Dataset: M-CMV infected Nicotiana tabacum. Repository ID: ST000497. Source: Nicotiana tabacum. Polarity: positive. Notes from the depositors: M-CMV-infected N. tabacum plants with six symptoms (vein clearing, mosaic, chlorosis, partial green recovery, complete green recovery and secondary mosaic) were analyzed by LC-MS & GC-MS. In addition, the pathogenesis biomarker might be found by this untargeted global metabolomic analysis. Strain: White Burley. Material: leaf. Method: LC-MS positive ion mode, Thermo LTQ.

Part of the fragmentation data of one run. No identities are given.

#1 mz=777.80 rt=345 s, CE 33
mz                 RelativeIntensity
522.42             22
521.45             100
498.50             12
497.42             68
495.43             3

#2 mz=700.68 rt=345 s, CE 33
mz                 RelativeIntensity
683.38             100
682.55             12
681.48             20
539.56             2
430.37             18
429.40             66
411.14             3
385.31             2
375.13             5
358.45             4
357.42             36
269.15             3

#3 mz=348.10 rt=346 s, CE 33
mz                 RelativeIntensity
331.19             100
313.50             2

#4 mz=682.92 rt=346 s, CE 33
mz                 RelativeIntensity
668.96             15
667.66             31
665.73             53
664.71             100
663.79             34
651.53             24
650.77             20
649.88             31
615.59             19
613.78             12
608.01             12
537.60             13
519.48             27
465.57             14
417.11             16
413.35             37
412.74             26
347.24             19

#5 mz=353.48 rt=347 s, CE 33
mz                 RelativeIntensity
335.19             100
324.21             63
307.53             80
294.26             22
293.52             87
227.07             30
217.02             41
174.58             24
173.36             24
165.05             52

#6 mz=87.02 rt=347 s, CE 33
mz                 RelativeIntensity
86.93              100
86.15              10

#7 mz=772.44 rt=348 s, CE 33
mz                 RelativeIntensity
753.50             9
713.61             10
712.64             28
711.56             100
634.84             5
599.76             7
588.65             8
587.67             13
577.83             8
575.84             5
520.54             6
519.51             35
515.28             8
494.56             8
493.43             38
492.49             6
459.47             6
313.41             5

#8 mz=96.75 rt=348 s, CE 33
mz                 RelativeIntensity
96.89              15
95.88              100

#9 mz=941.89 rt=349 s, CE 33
mz                 RelativeIntensity
780.85             4
779.78             11
686.52             24
685.55             78
660.59             27
659.58             100
524.58             2
523.48             5
497.56             6
405.34             3

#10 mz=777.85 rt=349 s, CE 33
mz                 RelativeIntensity
522.57             22
521.43             100
498.66             10
497.51             48

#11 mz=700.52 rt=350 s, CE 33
mz                 RelativeIntensity
683.50             22
682.52             10
681.53             29
680.62             6
669.79             3
431.18             3
430.40             14
429.38             100
411.53             3
385.46             3
379.74             2
375.18             10
358.30             7
357.32             46
339.48             3
269.23             4

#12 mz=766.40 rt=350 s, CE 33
mz                 RelativeIntensity
731.70             4
587.61             100
577.79             4
569.78             15
495.56             3
335.42             5
309.33             3

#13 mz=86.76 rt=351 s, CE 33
mz                 RelativeIntensity
86.89              100
86.05              11

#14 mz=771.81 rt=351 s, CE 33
mz                 RelativeIntensity
521.56             4
520.46             9
519.53             43
494.52             19
493.44             100
491.47             11

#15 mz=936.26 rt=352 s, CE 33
mz                 RelativeIntensity
902.70             3
899.88             3
867.74             11
866.83             17
774.79             5
773.74             11
683.65             9
682.64             30
681.59             100
659.64             3
658.57             23
657.56             80
656.66             18
655.55             25
519.56             6
495.55             4
405.43             3
287.06             7

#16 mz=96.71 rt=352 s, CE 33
mz                 RelativeIntensity
97.00              13
95.85              100

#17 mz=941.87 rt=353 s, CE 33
mz                 RelativeIntensity
780.78             5
779.79             11
686.58             30
685.53             99
660.56             28
659.52             100
523.49             7
497.48             8
405.38             4
347.11             2

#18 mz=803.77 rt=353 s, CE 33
mz                 RelativeIntensity
524.48             24
523.52             100
522.48             22
521.41             100
519.47             2

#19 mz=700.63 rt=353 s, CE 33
mz                 RelativeIntensity
683.48             100
682.81             25
681.32             13
430.47             7
429.33             60
411.47             4
385.29             2
375.33             4
358.49             5
357.32             33

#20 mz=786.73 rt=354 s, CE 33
mz                 RelativeIntensity
767.83             30
754.93             22
749.23             13
738.42             13
716.13             12
603.67             19
535.58             41
529.55             13
524.50             58
506.81             16
502.58             52
495.71             12
492.47             24
491.35             100
483.55             15
447.53             21
371.63             12
353.66             14

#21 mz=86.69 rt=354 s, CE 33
mz                 RelativeIntensity
86.83              100
69.92              1
68.97              1

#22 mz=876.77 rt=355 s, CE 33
mz                 RelativeIntensity
859.88             8
858.88             6
857.86             8
857.03             2
809.76             2
808.73             30
807.60             6
806.64             5
605.82             4
603.73             43
602.91             11
601.72             17
595.63             3
578.69             5
577.59             100
575.75             17
575.09             5

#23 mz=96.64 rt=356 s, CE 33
mz                 RelativeIntensity
96.91              100
78.96              2

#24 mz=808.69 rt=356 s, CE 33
mz                 RelativeIntensity
750.63             17
749.60             100
748.58             23
747.53             44
626.78             5
625.78             24
624.85             6
623.67             8
603.68             3
549.64             2
535.63             4
527.67             3
526.69             7
525.61             6
524.52             7
523.58             7
522.59             17
521.50             14

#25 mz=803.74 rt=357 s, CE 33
mz                 RelativeIntensity
526.51             6
525.47             38
524.41             21
523.49             93
522.57             28
521.45             93
520.61             31
519.46             100

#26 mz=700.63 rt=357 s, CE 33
mz                 RelativeIntensity
683.46             100
681.52             3
430.31             3
429.34             12
357.30             7

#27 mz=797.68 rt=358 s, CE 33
mz                 RelativeIntensity
520.48             24
519.51             100

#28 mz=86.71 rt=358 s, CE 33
mz                 RelativeIntensity
86.90              100
86.03              8

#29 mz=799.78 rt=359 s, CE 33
mz                 RelativeIntensity
522.42             3
521.41             17
520.39             100
519.40             57

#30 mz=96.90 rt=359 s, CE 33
mz                 RelativeIntensity
96.91              19
95.91              100

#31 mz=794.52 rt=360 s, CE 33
mz                 RelativeIntensity
758.55             5
757.62             3
614.72             100
613.72             51
596.65             13
595.62             7
337.44             2
336.49             4
335.43             7

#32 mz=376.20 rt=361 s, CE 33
mz                 RelativeIntensity
359.21             100
358.58             15
341.48             3

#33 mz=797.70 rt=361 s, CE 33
mz                 RelativeIntensity
520.44             22
519.40             100

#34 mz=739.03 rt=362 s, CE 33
mz                 RelativeIntensity
721.66             5
720.80             10
719.65             45
576.67             8
575.65             33
574.55             7
558.69             8
557.62             41
556.74             10
511.49             15
510.39             7
493.49             9
484.62             25
483.57             100
482.49             61
465.44             4
450.53             7
449.48             4

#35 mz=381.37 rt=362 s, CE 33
mz                 RelativeIntensity
363.12             100
348.49             33
345.32             7
335.00             8
330.88             11
325.06             22
311.93             27
252.01             30
244.62             33
243.66             15
223.08             9
201.23             7

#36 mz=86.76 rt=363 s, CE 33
mz                 RelativeIntensity
86.96              100
86.13              10

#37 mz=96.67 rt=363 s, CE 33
mz                 RelativeIntensity
96.97              22
95.98              100

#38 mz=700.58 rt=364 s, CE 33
mz                 RelativeIntensity
683.43             100
429.37             4

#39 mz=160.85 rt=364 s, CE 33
mz                 RelativeIntensity
161.08             3
144.07             6
143.00             9
129.00             100
127.92             6

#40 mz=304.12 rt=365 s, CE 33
mz                 RelativeIntensity
286.91             100
285.27             4
271.21             4
199.10             18
111.00             2

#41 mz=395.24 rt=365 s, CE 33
mz                 RelativeIntensity
264.81             31
152.92             100

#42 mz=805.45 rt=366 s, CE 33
mz                 RelativeIntensity
787.44             17
773.99             24
772.02             14
758.74             13
736.85             100
659.58             15
605.79             13
549.52             35
548.79             19
547.62             18
526.55             14
525.56             31
523.67             63
522.82             17
521.58             49
520.27             18
519.47             61
497.53             30

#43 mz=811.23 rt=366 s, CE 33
mz                 RelativeIntensity
417.33             100

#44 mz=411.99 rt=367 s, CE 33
mz                 RelativeIntensity
398.58             22
397.25             16
394.50             12
393.49             11
383.16             22
379.49             11
376.24             10
365.33             12
356.38             11
355.35             14
352.42             16
301.27             100
281.48             12
266.17             18
223.02             12
189.37             15
170.92             25
154.09             16

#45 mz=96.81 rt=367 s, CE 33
mz                 RelativeIntensity
96.95              100
95.81              60

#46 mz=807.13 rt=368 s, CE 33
mz                 RelativeIntensity
774.03             14
768.38             9
762.79             6
751.68             6
722.29             6
643.87             7
590.01             16
552.72             6
549.52             6
526.80             14
525.60             30
523.51             21
522.48             51
521.36             100
519.31             8
507.69             20
413.49             7
320.12             8

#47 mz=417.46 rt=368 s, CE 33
mz                 RelativeIntensity
402.14             2
400.13             2
399.29             7
387.37             2
346.90             2
338.00             2
306.01             11
305.24             100
286.06             2
174.98             5
151.37             6
144.97             2

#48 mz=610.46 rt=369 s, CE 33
mz                 RelativeIntensity
593.54             15
592.47             41
591.72             8
575.77             36
574.74             20
371.14             4
356.17             20
355.03             100
337.35             30
336.37             12
335.33             11
314.40             9
313.40             59
285.00             11
281.05             9
267.17             15
263.29             4
220.96             5

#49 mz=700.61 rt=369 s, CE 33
mz                 RelativeIntensity
683.37             100
429.40             3

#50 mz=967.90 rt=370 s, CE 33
mz                 RelativeIntensity
806.87             3
805.80             7
688.63             12
687.64             42
684.57             28
683.58             100
525.58             3
522.59             2
521.54             8
405.34             2

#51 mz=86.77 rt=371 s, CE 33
mz                 RelativeIntensity
87.01              100
86.39              28

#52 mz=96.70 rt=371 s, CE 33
mz                 RelativeIntensity
96.89              35
95.92              100

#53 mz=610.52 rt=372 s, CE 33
mz                 RelativeIntensity
593.65             17
592.68             21
591.97             7
575.69             66
574.74             14
355.09             7
337.47             52
336.59             8
335.41             6
331.27             4
314.45             4
313.42             100
263.31             7
245.39             3

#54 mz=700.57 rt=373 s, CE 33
mz                 RelativeIntensity
683.34             100
429.39             3

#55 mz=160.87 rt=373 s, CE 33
mz                 RelativeIntensity
161.03             3
144.05             6
142.91             7
128.95             100
127.92             6

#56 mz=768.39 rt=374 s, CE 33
mz                 RelativeIntensity
751.71             4
733.74             23
733.13             5
589.69             100
577.59             11
571.66             29
523.77             3
495.58             8
477.59             3
469.56             25
337.36             7
335.38             4
311.30             3
309.29             4

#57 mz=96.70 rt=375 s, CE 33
mz                 RelativeIntensity
96.92              34
95.89              100

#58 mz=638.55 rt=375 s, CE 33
mz                 RelativeIntensity
621.75             15
620.85             12
619.68             4
603.67             54
603.05             21
601.77             4
359.30             4
341.36             100
339.40             6
337.31             57
263.35             5
245.39             3

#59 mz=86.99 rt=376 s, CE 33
mz                 RelativeIntensity
86.89              100
86.07              12

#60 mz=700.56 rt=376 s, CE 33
mz                 RelativeIntensity
683.51             100
681.46             3
429.30             5
357.36             3

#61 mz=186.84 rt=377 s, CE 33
mz                 RelativeIntensity
187.05             2
169.92             15
169.03             100
168.12             22
159.11             2
158.11             2
155.04             35
153.91             23
151.11             10
150.18             3
145.04             3
141.95             2
123.07             3
87.90              6

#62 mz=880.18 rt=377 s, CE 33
mz                 RelativeIntensity
861.56             64
860.79             8
619.74             11
607.68             23
606.55             11
605.69             56
604.72             29
603.61             21
602.73             17
601.65             79
597.27             16
580.82             11
579.65             100
578.64             72
577.66             27
575.69             22
549.58             7
287.16             16

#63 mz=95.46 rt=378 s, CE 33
mz                 RelativeIntensity
94.95              100

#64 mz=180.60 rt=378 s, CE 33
mz                 RelativeIntensity
166.95             2
166.03             2
162.98             77
162.11             10
161.05             4
148.84             50
147.81             5
144.74             3
135.11             19
134.10             100
133.07             72
132.08             7

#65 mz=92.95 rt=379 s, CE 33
mz                 RelativeIntensity
92.92              100
81.01              1
60.80              5

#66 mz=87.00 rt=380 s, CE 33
mz                 RelativeIntensity
86.98              100
86.01              13

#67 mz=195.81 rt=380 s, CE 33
mz                 RelativeIntensity
181.79             5
178.06             3
163.95             100
163.17             10

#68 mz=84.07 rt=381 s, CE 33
mz                 RelativeIntensity
83.79              100

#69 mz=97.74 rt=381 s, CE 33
mz                 RelativeIntensity
97.91              100
68.93              1

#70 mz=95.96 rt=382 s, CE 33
mz                 RelativeIntensity
95.92              100
94.90              77

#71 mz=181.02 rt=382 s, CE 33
mz                 RelativeIntensity
164.10             5
163.06             39
162.00             6
160.99             2
148.89             36
147.98             5
135.11             21
134.02             100
133.02             66
132.06             4

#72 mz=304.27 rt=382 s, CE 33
mz                 RelativeIntensity
286.99             100
286.28             29
272.01             3
270.94             3
199.05             19

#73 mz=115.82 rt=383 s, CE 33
mz                 RelativeIntensity
115.90             80
96.80              7
83.97              100
69.93              2

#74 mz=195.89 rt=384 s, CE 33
mz                 RelativeIntensity
181.61             4
163.87             100
